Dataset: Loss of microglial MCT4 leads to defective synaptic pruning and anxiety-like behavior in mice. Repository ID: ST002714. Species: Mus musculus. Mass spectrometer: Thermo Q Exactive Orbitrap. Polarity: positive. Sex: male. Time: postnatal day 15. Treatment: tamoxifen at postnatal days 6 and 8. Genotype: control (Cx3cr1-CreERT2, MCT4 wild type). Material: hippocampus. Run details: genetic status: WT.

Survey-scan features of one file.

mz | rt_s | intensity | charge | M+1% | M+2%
257.968 | 267 | 3.7e4 | - | - | -
157.029 | 267 | 3.7e4 | - | - | -
241.216 | 267 | 3.7e4 | - | - | -
122.019 | 267 | 3.4e4 | - | - | -
130.978 | 267 | 3.4e4 | - | - | -
314.850 | 267 | 3.4e4 | - | - | -
119.957 | 267 | 3.1e4 | - | - | -
227.128 | 267 | 3.1e4 | - | - | -
211.169 | 267 | 2.7e4 | - | - | -
159.966 | 268 | 7.4e4 | - | - | -
121.101 | 268 | 4.4e4 | - | - | -
151.076 | 268 | 3.1e4 | - | - | -
316.914 | 268 | 2.7e4 | - | - | -
131.082 | 268 | 4.0e4 | - | - | -
99.516 | 268 | 3.0e4 | - | - | -
220.891 | 268 | 3.0e4 | - | - | -
90.009 | 268 | 2.2e5 | - | - | -
173.117 | 269 | 3.5e4 | - | - | -
199.169 | 269 | 3.3e4 | - | - | -
183.138 | 269 | 3.3e4 | - | - | -
282.905 | 269 | 3.1e4 | - | - | -
137.000 | 269 | 2.9e4 | - | - | -
224.989 | 269 | 3.2e4 | - | - | -
157.123 | 269 | 3.1e4 | - | - | -
269.247 | 269 | 3.0e4 | - | - | -
133.927 | 269 | 3.2e4 | - | - | -
197.154 | 269 | 2.8e4 | - | - | -
213.185 | 269 | 2.6e4 | - | - | -
110.017 | 270 | 1.1e5 | - | - | -
185.154 | 270 | 3.1e4 | - | - | -
318.908 | 270 | 2.4e4 | - | - | -
83.063 | 270 | 5.9e4 | - | - | -
141.965 | 270 | 4.2e4 | - | - | -
417.846 | 270 | 2.5e4 | - | - | -
165.091 | 270 | 2.4e4 | - | - | -
124.040 | 271 | 5.8e4 | - | - | -
97.029 | 271 | 4.1e4 | - | - | -
291.907 | 271 | 2.7e4 | - | - | -
159.966 | 271 | 7.3e4 | - | - | -
113.968 | 271 | 9.0e4 | - | - | -
112.520 | 271 | 4.3e4 | - | - | -
100.529 | 271 | 2.8e4 | - | - | -
113.960 | 272 | 1.2e5 | - | - | -
138.055 | 272 | 2.9e4 | - | - | -
188.979 | 272 | 2.3e4 | - | - | -
98.060 | 272 | 3.4e4 | - | - | -
142.991 | 272 | 3.4e4 | - | - | -
111.055 | 272 | 3.0e4 | - | - | -
87.055 | 272 | 3.0e4 | - | - | -
250.147 | 272 | 2.9e4 | - | - | -
188.458 | 272 | 2.6e4 | - | - | -
172.997 | 272 | 2.6e4 | - | - | -
225.132 | 272 | 2.3e4 | - | - | -
79.517 | 273 | 3.3e4 | - | - | -
201.991 | 273 | 3.2e4 | - | - | -
124.087 | 273 | 3.1e4 | - | - | -
130.978 | 273 | 2.8e4 | - | - | -
139.497 | 273 | 2.6e4 | - | - | -
190.979 | 273 | 2.4e4 | - | - | -
136.022 | 273 | 2.4e4 | - | - | -
124.039 | 274 | 5.7e4 | - | - | -
111.081 | 274 | 3.3e4 | - | - | -
85.028 | 274 | 3.8e4 | - | - | -
153.128 | 274 | 3.7e4 | - | - | -
100.030 | 274 | 3.1e4 | - | - | -
211.169 | 274 | 2.5e4 | - | - | -
182.977 | 274 | 8.1e4 | - | - | -
141.953 | 274 | 5.9e4 | - | - | -
112.520 | 274 | 4.9e4 | - | - | -
72.009 | 274 | 4.6e4 | - | - | -
163.940 | 274 | 4.2e4 | - | - | -
130.982 | 274 | 3.5e4 | - | - | -
110.026 | 274 | 3.3e4 | - | - | -
122.060 | 274 | 3.0e4 | - | - | -
131.969 | 275 | 4.3e4 | - | - | -
113.036 | 275 | 3.7e4 | - | - | -
129.959 | 275 | 3.4e4 | - | - | -
145.954 | 275 | 2.5e4 | - | - | -
112.076 | 275 | 2.2e4 | - | - | -
72.045 | 275 | 3.4e4 | - | - | -
69.070 | 275 | 2.6e4 | - | - | -
154.942 | 276 | 5.2e4 | - | - | -
183.982 | 276 | 4.7e4 | - | - | -
141.964 | 276 | 4.3e4 | - | - | -
133.927 | 276 | 4.1e4 | - | - | -
303.058 | 276 | 3.7e4 | - | - | -
116.966 | 276 | 3.7e4 | - | - | -
111.055 | 276 | 3.3e4 | - | - | -
197.154 | 276 | 2.5e4 | - | - | -
133.101 | 276 | 2.4e4 | - | - | -
212.001 | 276 | 3.4e4 | - | - | -
112.956 | 276 | 2.9e4 | - | - | -
151.112 | 276 | 3.1e4 | - | - | -
125.972 | 277 | 2.5e4 | - | - | -
104.107 | 277 | 4.0e4 | - | - | -
417.847 | 278 | 3.3e4 | - | - | -
90.008 | 278 | 1.5e5 | - | - | -
154.984 | 278 | 9.3e4 | - | - | -
131.969 | 278 | 4.3e4 | - | - | -
87.092 | 278 | 3.7e4 | - | - | -
132.066 | 278 | 3.6e4 | - | - | -
98.071 | 278 | 3.2e4 | - | - | -
131.011 | 278 | 3.0e4 | - | - | -
213.185 | 278 | 2.7e4 | - | - | -
113.960 | 279 | 1.2e5 | - | - | -
227.201 | 279 | 4.2e4 | - | - | -
170.958 | 279 | 4.1e4 | - | - | -
110.009 | 279 | 4.0e4 | - | - | -
157.123 | 279 | 3.4e4 | - | - | -
163.965 | 279 | 3.2e4 | - | - | -
143.963 | 279 | 3.2e4 | - | - | -
199.133 | 279 | 2.6e4 | - | - | -
89.002 | 279 | 2.4e4 | - | - | -
131.970 | 279 | 4.7e4 | - | - | -
98.518 | 279 | 4.5e4 | - | - | -
126.028 | 279 | 4.0e4 | - | - | -
339.860 | 279 | 3.0e4 | - | - | -
137.000 | 279 | 2.9e4 | - | - | -
127.982 | 279 | 2.6e4 | - | - | -
228.232 | 279 | 2.4e4 | - | - | -
93.024 | 279 | 2.6e4 | - | - | -
90.020 | 280 | 3.4e4 | - | - | -
90.008 | 281 | 1.4e5 | - | - | -
124.039 | 281 | 4.9e4 | - | - | -
181.123 | 281 | 4.1e4 | - | - | -
275.960 | 281 | 3.0e4 | - | - | -
82.019 | 281 | 2.9e4 | - | - | -
115.050 | 281 | 2.8e4 | - | - | -
122.060 | 281 | 2.6e4 | - | - | -
113.960 | 281 | 1.3e5 | - | - | -
183.986 | 281 | 1.2e5 | - | - | -
131.970 | 281 | 3.8e4 | - | - | -
94.547 | 281 | 3.6e4 | - | - | -
188.458 | 281 | 3.6e4 | - | - | -
227.164 | 281 | 3.3e4 | - | - | -
129.959 | 281 | 3.3e4 | - | - | -
151.112 | 281 | 3.1e4 | - | - | -
199.076 | 281 | 3.0e4 | - | - | -
144.066 | 281 | 2.8e4 | - | - | -
80.016 | 281 | 2.7e4 | - | - | -
124.087 | 281 | 2.7e4 | - | - | -
142.027 | 281 | 2.6e4 | - | - | -
236.957 | 281 | 3.5e4 | - | - | -
161.974 | 281 | 2.9e4 | - | - | -
250.147 | 281 | 2.5e4 | - | - | -
104.532 | 281 | 2.3e4 | - | - | -
141.965 | 282 | 5.5e4 | - | - | -
94.521 | 282 | 3.7e4 | - | - | -
83.086 | 282 | 2.7e4 | - | - | -
137.000 | 282 | 2.6e4 | - | - | -
214.517 | 282 | 2.6e4 | - | - | -
153.956 | 282 | 4.1e4 | - | - | -
118.032 | 282 | 3.4e4 | - | - | -
130.982 | 282 | 3.3e4 | - | - | -
98.060 | 282 | 2.8e4 | - | - | -
171.138 | 282 | 2.6e4 | - | - | -
97.029 | 283 | 5.5e4 | - | - | -
111.023 | 283 | 5.0e4 | - | - | -
222.504 | 283 | 4.7e4 | - | - | -
131.082 | 283 | 4.5e4 | - | - | -
141.964 | 283 | 4.1e4 | - | - | -
72.045 | 283 | 3.3e4 | - | - | -
160.966 | 283 | 2.8e4 | - | - | -
67.510 | 283 | 4.0e4 | - | - | -
86.007 | 283 | 3.5e4 | - | - | -
183.982 | 283 | 3.3e4 | - | - | -
85.029 | 283 | 3.1e4 | - | - | -
89.071 | 283 | 2.9e4 | - | - | -
69.070 | 283 | 2.9e4 | - | - | -
257.967 | 283 | 2.9e4 | - | - | -
141.979 | 283 | 2.3e4 | - | - | -
98.509 | 284 | 1.3e5 | - | - | -
124.039 | 284 | 5.4e4 | - | - | -
79.517 | 284 | 4.0e4 | - | - | -
90.020 | 284 | 3.9e4 | - | - | -
131.997 | 284 | 3.6e4 | - | - | -
220.891 | 284 | 3.2e4 | - | - | -
99.516 | 284 | 2.7e4 | - | - | -
160.970 | 285 | 9.2e4 | - | - | -
141.965 | 285 | 5.3e4 | - | - | -
181.084 | 285 | 4.5e4 | - | - | -
130.492 | 285 | 4.2e4 | - | - | -
225.131 | 285 | 4.0e4 | - | - | -
74.975 | 285 | 4.0e4 | - | - | -
77.001 | 285 | 4.0e4 | - | - | -
131.979 | 285 | 4.0e4 | - | - | -
151.076 | 285 | 3.8e4 | - | - | -
227.128 | 285 | 3.4e4 | - | - | -
142.967 | 285 | 3.0e4 | - | - | -
213.185 | 285 | 2.8e4 | - | - | -
144.024 | 285 | 2.7e4 | - | - | -
125.973 | 285 | 2.6e4 | - | - | -
129.091 | 285 | 4.0e4 | - | - | -
303.058 | 285 | 3.4e4 | - | - | -
180.044 | 285 | 2.7e4 | - | - | -
122.097 | 285 | 2.4e4 | - | - | -
87.092 | 285 | 4.7e4 | - | - | -
112.510 | 285 | 4.1e4 | - | - | -
87.055 | 285 | 3.4e4 | - | - | -
272.919 | 285 | 2.7e4 | - | - | -
